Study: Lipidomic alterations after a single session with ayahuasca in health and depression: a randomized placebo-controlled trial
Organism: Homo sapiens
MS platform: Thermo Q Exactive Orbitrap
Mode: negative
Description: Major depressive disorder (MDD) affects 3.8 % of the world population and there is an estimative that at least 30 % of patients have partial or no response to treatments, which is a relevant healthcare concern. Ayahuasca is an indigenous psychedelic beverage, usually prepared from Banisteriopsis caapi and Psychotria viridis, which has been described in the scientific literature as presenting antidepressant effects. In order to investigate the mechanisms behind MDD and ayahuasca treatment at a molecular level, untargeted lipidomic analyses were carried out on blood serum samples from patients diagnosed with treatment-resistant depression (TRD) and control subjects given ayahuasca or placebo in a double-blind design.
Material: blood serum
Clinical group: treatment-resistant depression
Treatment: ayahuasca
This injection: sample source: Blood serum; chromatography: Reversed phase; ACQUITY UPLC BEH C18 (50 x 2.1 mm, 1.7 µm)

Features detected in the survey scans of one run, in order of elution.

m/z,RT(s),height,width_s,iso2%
464.0156,715,2.2e5,5,-
341.2696,716,4.7e5,74,-
270.2521,716,4.6e5,62,-
459.2602,716,4.4e5,101,-
670.5737,716,4.3e5,28,-
355.2853,716,4.1e5,61,-
301.2020,716,3.9e5,93,-
373.2231,716,3.7e5,90,-
383.2803,716,3.7e5,72,-
399.2387,716,3.7e5,22,-
453.3949,716,3.7e5,80,-
333.1918,716,3.6e5,100,-
531.3170,716,3.5e5,61,-
423.4206,716,3.3e5,17,-
110.9758,716,3.1e5,48,-
347.2075,716,3.0e5,15,-
494.2243,716,2.9e5,20,-
668.6022,716,2.6e5,24,-
371.2801,716,2.4e5,32,-
261.1706,716,2.3e5,7,-
395.1834,716,2.1e5,12,-
439.3792,716,2.1e5,8,-
201.1497,716,2.0e5,8,-
195.1026,716,2.0e5,4,-
315.1809,716,4.5e5,68,-
363.2027,716,4.4e5,69,-
183.1026,716,4.3e5,85,-
313.1294,716,3.7e5,92,-
213.1133,716,3.5e5,110,-
285.1708,716,3.4e5,74,-
319.1398,716,3.2e5,43,-
112.0768,716,3.0e5,51,-
255.0874,716,2.5e5,14,-
508.2397,716,1.9e5,4,-
294.1792,717,4.1e5,64,-
375.2386,717,3.9e5,55,-
401.2543,717,3.5e5,46,-
297.1347,717,3.1e5,29,-
523.2557,717,2.9e5,56,-
515.2847,717,2.9e5,12,-
329.1970,717,2.8e5,10,-
141.0920,717,2.6e5,12,-
495.4418,717,2.5e5,20,-
241.0717,717,2.4e5,4,-
369.2644,717,2.3e5,8,-
270.2155,717,2.2e5,6,-
203.9826,717,2.1e5,10,-
353.1988,717,2.0e5,7,-
122.0328,717,1.8e5,6,-
155.1077,718,3.9e5,101,-
425.3272,718,3.8e5,100,-
256.2000,718,3.6e5,87,-
483.1731,718,2.9e5,12,-
214.1086,718,2.3e5,14,-
305.1606,718,4.7e5,76,-
261.1344,718,3.2e5,116,-
359.2439,718,2.9e5,41,-
403.2337,719,4.7e5,111,-
187.0975,719,4.4e5,102,-
192.1394,719,4.0e5,90,-
309.2050,719,3.9e5,99,-
280.9789,719,3.4e5,9,-
365.2361,719,2.0e5,6,-
323.1263,719,2.0e5,6,-
298.2467,720,5.0e5,59,-
397.3320,720,3.4e5,93,-
167.9318,720,2.6e5,3,-
279.1635,720,2.3e5,4,-
459.2961,720,2.2e5,4,-
371.2439,720,2.2e5,7,-
591.5716,720,1.9e5,7,-
297.2073,720,1.9e5,5,-
283.2281,721,2.9e5,75,-
361.1508,721,2.7e5,11,-
369.1686,721,2.2e5,5,-
391.1976,721,4.1e5,55,-
445.2078,721,3.1e5,69,-
149.0607,721,3.0e5,11,-
187.0611,721,2.4e5,7,-
459.2236,721,2.4e5,16,-
275.1138,721,2.2e5,4,-
419.2398,721,2.2e5,7,-
303.1813,722,4.5e5,72,-
311.2591,722,4.1e5,64,-
329.2333,722,4.1e5,35,-
287.1501,722,3.9e5,74,-
457.2449,722,3.9e5,82,-
327.2177,722,3.9e5,48,-
387.1661,722,3.5e5,66,-
243.1964,722,3.2e5,49,-
475.1746,722,3.2e5,61,-
377.2181,722,3.0e5,42,-
253.1434,722,2.9e5,75,-
255.1603,722,2.9e5,53,-
451.2104,722,2.7e5,9,-
320.1099,722,2.6e5,25,-
337.1422,722,2.3e5,15,-
214.1895,722,2.3e5,15,-
233.1029,722,2.3e5,17,-
131.0713,722,2.1e5,9,-
